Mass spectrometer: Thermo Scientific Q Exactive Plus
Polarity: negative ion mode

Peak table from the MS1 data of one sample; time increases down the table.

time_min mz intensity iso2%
1.27 272.078 1.6e5 -
1.27 112.040 1.6e5 -
1.27 131.046 1.6e5 -
1.27 228.063 1.6e5 -
1.27 275.078 1.6e5 -
1.27 261.062 1.5e5 -
1.27 253.093 1.5e5 -
1.27 351.094 1.5e5 -
1.27 284.125 1.5e5 -
1.27 272.089 1.5e5 -
1.27 305.136 1.5e5 -
1.27 248.024 1.5e5 -
1.27 190.018 1.5e5 -
1.27 332.110 1.5e5 -
1.27 288.036 1.5e5 -
1.27 98.025 1.5e5 -
1.27 330.131 1.5e5 -
1.27 170.046 1.4e5 -
1.27 264.109 1.4e5 -
1.27 316.115 1.4e5 -
1.27 171.030 1.4e5 -
1.27 176.057 1.4e5 -
1.27 259.093 1.4e5 -
1.27 300.120 1.4e5 -
1.27 941.336 1.4e5 -
1.27 353.109 1.4e5 -
1.27 335.110 1.4e5 -
1.27 269.088 1.3e5 -
1.27 406.183 1.3e5 -
1.27 409.147 1.3e5 -
1.27 155.035 1.3e5 -
1.27 343.125 1.3e5 -
1.27 545.172 1.3e5 -
1.27 259.057 1.3e5 -
1.27 308.099 1.3e5 -
1.27 485.151 1.2e5 -
1.27 809.280 1.2e5 -
1.27 274.093 1.2e5 -
1.27 273.109 1.2e5 -
1.27 337.114 1.2e5 -
1.27 93.046 1.2e5 -
1.27 262.057 1.2e5 -
1.27 375.105 1.2e5 -
1.27 457.120 1.2e5 -
1.27 256.094 1.1e5 -
1.27 276.109 1.1e5 -
1.27 385.136 1.1e5 -
1.27 310.097 1.1e5 -
1.27 247.083 1.1e5 -
1.27 390.115 1.1e5 -
1.27 305.099 1.1e5 -
1.27 125.024 1.1e5 -
1.27 253.039 1.0e5 -
1.27 259.046 1.0e5 -
1.27 677.214 1.0e5 -
1.27 287.078 1.0e5 -
1.27 212.056 9.7e4 -
1.27 302.136 9.3e4 -
1.27 346.125 9.3e4 -
1.27 357.141 9.1e4 -
1.27 396.151 8.9e4 -
1.28 157.062 5.9e5 -
1.28 198.041 2.4e5 -
1.28 303.120 2.2e5 -
1.28 182.046 1.7e5 -
1.28 287.088 1.2e5 -
1.28 152.035 8.9e4 -
1.29 373.209 2.2e5 -
1.29 361.089 2.0e5 -
1.31 230.067 3.7e5 -
1.31 195.033 1.7e5 -
1.31 222.044 1.7e5 -
1.32 173.082 3.5e5 -
1.32 171.041 1.8e5 -
1.32 144.067 1.4e5 -
1.32 222.992 1.0e5 -
1.32 267.146 1.0e5 -
1.33 306.058 7.7e5 -
1.33 424.136 3.0e5 -
1.33 286.105 1.5e5 -
1.33 264.028 1.4e5 -
1.33 258.182 1.3e5 -
1.33 214.022 1.3e5 -
1.33 327.131 1.0e5 -
1.33 211.109 9.0e4 -
1.35 383.123 6.4e5 -
1.35 399.096 5.3e5 -
1.35 377.157 3.8e5 -
1.35 226.072 3.7e5 -
1.35 225.088 2.8e5 -
1.35 163.040 2.7e5 -
1.35 596.134 2.1e5 -
1.35 244.083 2.0e5 -
1.35 231.099 1.9e5 -
1.35 248.054 1.8e5 -
1.35 181.064 1.6e5 -
1.35 312.095 1.4e5 -
1.35 119.050 1.4e5 -
1.35 402.152 1.4e5 -
1.35 389.121 1.2e5 -
1.35 360.130 1.2e5 -
1.35 262.039 1.1e5 -
1.35 409.092 1.1e5 -
1.35 334.005 1.1e5 -
1.35 461.066 9.1e4 -
1.35 363.177 8.8e4 -
1.35 494.179 8.8e4 -
1.36 205.072 7.3e5 -
1.36 258.062 2.1e5 -
1.36 340.140 1.7e5 -
1.36 325.114 1.4e5 -
1.36 325.997 1.4e5 -
1.36 177.077 1.0e5 -
1.36 479.200 9.5e4 -
1.36 668.252 9.4e4 -
1.37 165.023 2.1e5 -
1.37 497.200 1.9e5 -
1.37 257.078 1.8e5 -
1.37 463.159 1.8e5 -
1.37 270.110 1.3e5 -
1.37 258.146 1.2e5 -
1.37 349.089 1.0e5 -
1.37 190.929 9.8e4 -
1.37 539.240 9.5e4 -
1.37 207.931 8.9e4 -
1.39 174.077 5.6e5 -
1.39 223.028 2.6e5 -
1.39 304.152 1.5e5 -
1.39 558.179 9.2e4 -
1.40 130.051 7.8e5 -
1.40 88.040 2.1e5 -
1.40 331.162 1.1e5 -
1.41 230.115 4.0e5 -
1.41 117.015 3.4e5 -
1.41 219.078 2.1e5 -
1.42 187.109 7.0e5 -
1.42 398.095 3.7e5 -
1.42 231.015 2.6e5 -
1.42 244.130 2.5e5 -
1.42 343.078 1.3e5 -
1.42 383.085 1.3e5 -
1.42 255.012 9.5e4 -
1.44 179.002 8.8e5 4
1.44 254.071 9.0e4 -
1.45 260.024 6.3e5 -
1.45 379.172 5.3e5 -
1.46 292.104 9.2e5 -
1.46 187.025 2.6e5 -
1.46 216.944 1.5e5 -
1.46 88.004 1.1e5 -
1.47 257.028 6.6e5 -
1.47 238.072 5.3e5 -
1.47 683.203 4.0e5 -
1.47 345.080 3.9e5 -
1.47 328.090 3.0e5 -
1.47 273.002 2.8e5 -
1.47 288.965 2.1e5 -
1.47 381.134 2.1e5 -
1.47 469.132 1.9e5 -
1.47 287.957 1.8e5 -
1.47 628.172 1.8e5 -
1.47 410.130 1.7e5 -
1.47 565.176 9.8e4 -
1.48 100.040 7.6e5 -
1.48 668.191 3.4e5 -
1.48 310.041 2.5e5 -
1.48 232.083 2.3e5 -
1.48 302.033 2.0e5 -
1.48 550.165 1.7e5 -
1.48 235.046 1.6e5 -
1.48 373.089 1.3e5 -
1.49 345.094 9.0e5 3
1.49 186.041 6.2e5 -
1.49 276.073 2.2e5 -
1.49 246.062 1.4e5 -
1.49 454.121 1.4e5 -
1.49 500.211 1.2e5 -
1.49 185.046 1.2e5 -
1.49 441.174 1.1e5 -
1.49 414.115 1.1e5 -
1.49 445.194 8.9e4 -
1.50 290.063 6.8e5 -
1.50 330.069 3.1e5 -
1.50 189.088 2.2e5 -
1.50 111.020 2.1e5 -
1.50 222.041 2.0e5 -
1.50 485.200 1.8e5 -
1.50 535.154 1.6e5 -
1.50 569.220 1.4e5 -
1.50 432.120 1.2e5 -
1.50 613.161 1.1e5 -
1.50 268.070 9.2e4 -
1.50 249.037 9.1e4 -
1.51 200.057 3.6e5 -
1.51 185.009 3.0e5 -
1.51 420.199 2.6e5 -
1.52 280.115 1.3e5 -
1.52 196.025 9.4e4 -
1.53 434.178 1.7e5 -
1.55 283.069 3.4e5 -
